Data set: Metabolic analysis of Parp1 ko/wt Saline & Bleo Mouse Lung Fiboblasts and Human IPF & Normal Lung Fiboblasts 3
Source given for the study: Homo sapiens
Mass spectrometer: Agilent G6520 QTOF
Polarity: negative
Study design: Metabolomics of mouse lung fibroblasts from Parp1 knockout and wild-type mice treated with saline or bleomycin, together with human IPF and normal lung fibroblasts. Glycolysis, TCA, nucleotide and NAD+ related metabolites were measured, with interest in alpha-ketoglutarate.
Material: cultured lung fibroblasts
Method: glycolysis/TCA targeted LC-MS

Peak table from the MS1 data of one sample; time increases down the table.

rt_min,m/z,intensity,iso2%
17.29,943.006,9.8e2,-
17.29,192.963,9.3e2,-
17.29,578.987,8.7e2,-
17.29,399.009,8.0e2,-
17.30,160.963,1.7e3,-
17.30,558.019,1.5e3,-
17.30,681.984,1.4e3,-
17.30,638.996,1.4e3,-
17.30,220.983,8.2e2,-
17.32,926.040,3.3e3,21
17.32,904.057,3.2e3,24
17.32,618.084,2.0e3,-
17.32,785.978,1.9e3,-
17.32,676.953,1.9e3,-
17.32,281.002,1.8e3,-
17.32,281.248,1.5e3,-
17.32,692.933,1.4e3,-
17.32,854.988,1.3e3,-
17.32,983.994,1.2e3,-
17.32,190.036,1.1e3,-
17.32,521.054,1.0e3,-
17.32,999.970,9.6e2,-
17.32,714.914,8.0e2,-
17.34,341.021,2.8e3,-
17.34,654.972,2.2e3,-
17.34,296.978,1.8e3,-
17.34,256.235,1.8e3,-
17.34,701.988,1.5e3,-
17.34,1005.970,9.6e2,-
17.34,755.981,8.5e2,-
17.35,334.950,2.8e3,-
17.35,888.081,2.1e3,-
17.35,614.965,1.3e3,-
17.37,429.020,3.2e3,-
17.37,817.034,1.9e3,-
17.37,839.017,1.4e3,-
17.37,220.987,1.1e3,-
17.37,719.963,9.5e2,-
17.37,632.936,8.6e2,-
17.37,739.952,8.3e2,-
